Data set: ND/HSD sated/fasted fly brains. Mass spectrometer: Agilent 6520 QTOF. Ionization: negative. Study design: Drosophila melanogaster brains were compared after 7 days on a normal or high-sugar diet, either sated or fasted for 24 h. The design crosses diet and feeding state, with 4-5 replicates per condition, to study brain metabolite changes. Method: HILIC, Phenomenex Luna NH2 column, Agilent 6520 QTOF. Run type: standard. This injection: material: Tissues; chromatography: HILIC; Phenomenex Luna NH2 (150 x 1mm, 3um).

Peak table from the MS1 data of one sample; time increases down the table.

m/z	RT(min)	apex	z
253.022	0.11	7.4e2	-
261.061	0.14	6.7e2	-
474.842	0.16	5.7e2	-
270.883	0.17	9.8e2	-
233.046	0.17	6.1e2	-
139.008	0.17	5.5e2	-
325.020	0.19	5.7e2	-
388.818	0.19	5.0e2	-
235.181	0.22	7.5e2	-
150.942	0.24	4.6e2	-
194.905	0.26	8.0e2	-
211.061	0.26	5.0e2	-
120.040	0.34	7.0e2	-
335.902	0.34	4.7e2	-
156.942	0.36	6.8e2	-
194.935	0.36	6.3e2	-
272.884	0.36	5.2e2	-
129.091	0.37	5.2e2	-
270.885	0.39	9.7e2	-
281.246	0.39	5.9e2	-
253.018	0.42	8.4e2	-
1042.047	0.42	7.3e2	-
1062.022	0.42	4.9e2	-
112.986	0.44	6.3e2	-
211.063	0.44	4.6e2	-
354.852	0.46	6.1e2	-
114.926	0.46	4.9e2	-
1003.925	0.46	4.7e2	-
294.889	0.47	5.7e2	-
110.974	0.47	5.2e2	-
807.988	0.49	7.4e2	-
474.842	0.49	4.6e2	-
212.910	0.51	7.2e2	-
233.044	0.51	7.0e2	-
141.016	0.51	6.5e2	-
881.023	0.52	5.1e2	-
116.965	0.52	5.0e2	-
177.044	0.54	8.5e2	-
286.103	0.54	4.9e2	-
281.251	0.57	7.0e2	-
339.032	0.59	4.5e2	-
186.975	0.61	7.2e2	-
120.038	0.61	7.0e2	-
234.926	0.67	8.5e2	-
212.073	0.69	6.1e2	-
968.991	0.72	7.8e2	-
337.897	0.72	5.1e2	-
866.999	0.72	4.8e2	-
205.162	0.74	5.5e2	-
129.092	0.77	5.8e2	-
325.017	0.79	6.4e2	-
233.041	0.79	5.9e2	-
263.045	0.81	6.8e2	-
370.869	0.84	8.2e2	-
281.248	0.86	6.4e2	-
139.007	0.86	5.6e2	-
345.013	0.86	4.5e2	-
194.904	0.87	1.0e3	-
156.947	0.87	8.4e2	-
727.996	0.87	7.8e2	-
121.030	0.87	5.9e2	-
794.005	0.87	4.5e2	-
235.182	0.89	9.1e2	-
115.077	0.89	7.5e2	-
293.889	0.89	5.7e2	-
881.029	0.89	5.6e2	-
312.984	0.89	5.1e2	-
709.941	0.89	5.0e2	-
258.921	0.91	9.4e2	-
114.925	0.91	6.1e2	-
241.217	0.91	5.1e2	-
274.879	0.92	5.1e2	-
256.237	0.94	6.9e2	-
263.046	0.94	5.2e2	-
161.027	0.94	4.5e2	-
110.977	0.96	5.1e2	-
272.884	0.96	4.6e2	-
312.904	0.97	7.0e2	-
908.052	0.99	5.3e2	-
135.971	0.99	5.0e2	-
156.945	1.01	8.2e2	-
209.932	1.01	8.1e2	-
186.973	1.01	7.5e2	-
234.923	1.02	1.2e3	-
366.884	1.02	8.2e2	-
286.102	1.02	5.5e2	-
150.937	1.02	4.8e2	-
325.015	1.04	7.6e2	-
214.913	1.04	6.9e2	-
199.171	1.06	7.3e2	-
129.093	1.06	5.9e2	-
605.997	1.11	4.9e2	-
339.035	1.14	6.0e2	-
606.005	1.21	4.8e2	-
366.882	1.22	4.6e2	-
285.046	1.26	1.0e3	-
253.020	1.32	8.0e2	-
294.887	1.32	6.5e2	-
112.983	1.32	6.1e2	-
605.998	1.32	5.4e2	-
271.088	1.32	5.2e2	-
335.901	1.32	4.5e2	-
263.042	1.34	4.5e2	-
121.029	1.39	6.6e2	-
396.864	1.39	5.9e2	-
209.934	1.39	5.6e2	-
192.904	1.41	1.1e3	-
287.912	1.41	9.1e2	-
241.218	1.41	7.3e2	-
258.923	1.42	1.1e3	-
370.867	1.42	8.8e2	-
233.046	1.42	7.8e2	-
325.021	1.42	7.7e2	-
274.882	1.42	7.5e2	-
110.976	1.44	7.3e2	-
120.037	1.44	6.6e2	-
706.992	1.44	6.5e2	-
293.889	1.44	6.5e2	-
388.817	1.44	6.0e2	-
327.017	1.44	5.1e2	-
214.913	1.46	6.4e2	-
1031.978	1.47	8.1e2	-
727.991	1.47	7.8e2	-
1010.021	1.47	6.0e2	-
908.052	1.47	5.6e2	-
435.083	1.51	5.6e2	-
994.031	1.52	4.7e2	-
352.859	1.56	7.0e2	-
417.073	1.56	5.8e2	-
212.074	1.57	6.2e2	-
234.921	1.59	1.1e3	-
135.972	1.59	5.2e2	-
629.554	1.61	7.0e2	-
915.596	1.61	6.4e2	-
807.997	1.61	6.3e2	-
156.946	1.61	6.3e2	-
225.079	1.62	5.9e2	-
958.970	1.64	8.8e2	-
695.314	1.64	6.1e2	-
628.560	1.64	5.7e2	-
284.267	1.64	5.5e2	-
651.602	1.66	9.8e2	1
606.001	1.66	6.3e2	-
709.941	1.66	5.2e2	-
292.888	1.67	9.2e2	-
564.553	1.67	7.6e2	-
536.523	1.67	6.1e2	-
655.418	1.67	5.0e2	-
364.353	1.67	4.6e2	-
348.324	1.69	7.3e2	-
336.491	1.69	6.3e2	-
253.018	1.69	5.9e2	-
235.182	1.69	5.5e2	-
372.304	1.71	9.7e2	-
386.814	1.71	5.3e2	-
413.347	1.71	5.0e2	-
794.006	1.71	4.8e2	-
334.312	1.72	6.9e2	-
352.321	1.76	8.6e2	-
281.248	1.76	6.3e2	-
364.289	1.76	5.2e2	-
227.200	1.77	7.9e2	-
315.253	1.77	4.8e2	-
171.137	1.79	1.2e3	-
212.915	1.79	8.1e2	-
112.986	1.79	6.8e2	-
256.234	1.79	6.1e2	-
807.993	1.79	5.3e2	-
345.093	1.81	6.5e2	-
706.997	1.81	5.4e2	-
780.026	1.81	4.5e2	-
327.015	1.82	1.2e3	-
261.058	1.82	1.1e3	-
171.140	1.82	9.3e2	-
428.356	1.82	9.2e2	-
263.045	1.82	9.1e2	-
135.971	1.82	8.9e2	-
139.006	1.82	8.7e2	-
141.018	1.82	7.6e2	-
622.323	1.82	5.5e2	-
272.881	1.82	5.0e2	-
165.021	1.84	1.2e3	-
285.047	1.84	1.2e3	-
194.934	1.84	1.2e3	-
274.054	1.84	1.1e3	-
275.105	1.84	8.4e2	-
209.067	1.84	8.2e2	-
138.938	1.84	7.4e2	-
423.088	1.84	7.4e2	-
341.029	1.84	7.4e2	-
175.163	1.84	6.6e2	-
173.078	1.84	6.1e2	-
312.988	1.84	5.3e2	-
195.035	1.84	4.6e2	-
350.112	1.84	4.6e2	-
351.093	1.84	4.6e2	-
196.990	1.84	4.6e2	-
339.034	1.86	1.2e3	-
196.907	1.86	6.7e2	-
192.069	1.86	5.6e2	-
